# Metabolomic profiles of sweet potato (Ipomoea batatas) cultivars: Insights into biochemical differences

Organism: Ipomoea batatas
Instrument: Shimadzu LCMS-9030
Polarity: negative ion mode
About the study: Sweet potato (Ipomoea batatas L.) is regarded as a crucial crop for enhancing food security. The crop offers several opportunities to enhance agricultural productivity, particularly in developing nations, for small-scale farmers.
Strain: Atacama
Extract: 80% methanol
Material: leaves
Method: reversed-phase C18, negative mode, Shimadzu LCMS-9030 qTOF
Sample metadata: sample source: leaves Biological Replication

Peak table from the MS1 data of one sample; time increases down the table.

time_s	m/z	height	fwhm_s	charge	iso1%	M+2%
383	715.7985	1.1e3	2	-	-	-
384	717.3380	1.2e3	2	-	-	-
384	806.3222	4.5e3	15	-	-	-
384	861.2847	1.2e3	13	-	-	-
384	713.2825	1.2e3	6	1	42	84
384	675.2487	3.8e3	1	-	-	-
384	723.1345	2.4e3	6	-	-	-
384	723.1574	4.4e3	4	-	-	-
384	722.4580	1.6e3	5	-	-	-
384	397.0405	1.6e3	2	-	-	-
384	718.2452	1.6e3	4	-	-	-
384	395.2447	1.4e3	7	-	-	-
384	803.1882	1.3e3	6	-	-	-
385	477.2859	2.7e3	7	1	37	-
385	721.8559	1.9e3	2	-	-	-
385	721.2540	1.6e3	2	-	-	-
385	767.2563	1.5e3	12	1	55	-
385	445.2602	3.0e3	7	1	31	-
385	792.3051	1.6e3	16	-	-	-
385	804.1905	1.1e3	5	-	-	-
385	722.5586	1.6e3	2	-	-	-
386	447.2756	2.9e3	5	-	-	-
386	779.2842	2.4e3	16	-	-	-
386	719.2403	1.5e3	2	-	-	-
386	799.2681	1.1e3	11	-	-	-
386	783.2301	4.1e3	7	-	-	-
386	717.2433	1.9e3	8	-	-	-
386	675.2724	1.8e3	2	-	-	-
386	881.2911	1.7e3	4	-	-	-
386	725.2030	1.6e3	3	-	-	-
386	721.2801	1.5e3	2	-	-	-
387	723.2566	2.3e3	3	-	-	-
387	801.2258	1.2e3	5	-	-	-
387	805.1718	1.8e3	5	1	62	-
387	785.2314	1.5e3	7	-	-	-
387	439.2706	1.7e3	4	-	-	-
387	817.1901	1.3e3	5	1	57	-
387	391.2597	1.5e3	6	-	-	-
387	243.9868	1.4e3	5	-	-	-
388	987.5711	1.6e3	3	-	-	-
388	721.2977	1.5e3	2	-	-	-
388	574.1888	1.6e3	4	-	-	-
388	463.2470	2.2e3	11	-	-	-
388	667.2046	1.3e3	3	-	-	-
389	483.2969	1.4e3	6	-	-	-
389	585.2459	2.2e3	6	-	-	-
389	681.2209	1.8e3	4	1	44	-
389	663.2610	2.9e3	5	1	27	-
389	461.2318	1.2e3	11	-	-	-
389	784.2332	2.6e3	8	-	-	-
389	405.2763	2.0e3	6	-	-	-
390	561.1996	1.8e3	5	-	-	-
390	555.5075	1.1e3	1	-	-	-
390	501.6461	1.4e3	9	-	-	-
390	556.2673	1.1e3	2	-	-	-
390	560.7231	4.0e3	7	1	26	-
390	555.8604	1.4e3	2	-	-	-
391	561.3672	2.1e3	5	-	-	-
391	562.5418	1.8e3	3	2	66	-
391	556.3119	1.4e3	4	-	-	-
391	550.9081	1.1e3	1	-	-	-
391	612.2269	2.2e3	15	-	-	-
391	561.2570	2.1e3	6	-	-	-
391	758.3011	1.9e3	5	1	54	-
391	661.2391	1.7e3	15	1	47	-
391	563.0749	1.3e3	12	1	58	-
391	557.6885	1.2e3	2	-	-	-
391	556.4326	1.2e3	2	-	-	-
391	556.9433	1.2e3	2	-	-	-
391	560.6419	3.6e3	6	3	122	-
391	625.2996	3.4e3	15	1	42	-
391	561.4006	2.6e3	7	-	-	-
391	561.9241	2.1e3	12	2	92	-
391	611.2395	1.9e3	6	-	-	-
391	562.5001	1.9e3	6	-	-	-
391	617.2308	1.7e3	6	-	-	-
391	355.1946	1.4e3	9	-	-	-
391	563.0136	1.3e3	8	-	-	-
391	559.0349	1.3e3	3	-	-	-
391	550.8481	1.2e3	3	-	-	-
391	819.5292	1.2e3	4	-	-	-
391	561.6223	1.1e3	4	-	-	-
391	556.3572	1.1e3	2	-	-	-
391	555.1861	1.1e3	4	-	-	-
391	562.0373	2.4e3	6	1	51	-
391	562.0689	2.0e3	6	-	-	-
391	562.9837	1.5e3	7	2	61	-
391	514.2152	1.4e3	2	2	51	-
391	561.5826	1.4e3	5	-	-	-
391	617.3192	1.4e3	7	-	-	-
391	556.8000	1.2e3	3	-	-	-
391	563.5291	1.2e3	7	1	44	-
391	562.3660	1.2e3	2	-	-	-
392	253.0931	3.2e3	6	-	-	-
392	501.1450	2.5e3	15	-	-	-
392	758.8056	1.6e3	5	-	-	-
392	550.7996	1.6e3	4	-	-	-
392	494.1372	1.6e3	5	1	35	-
392	562.2315	1.1e3	2	-	-	-
392	557.7550	1.1e3	4	-	-	-
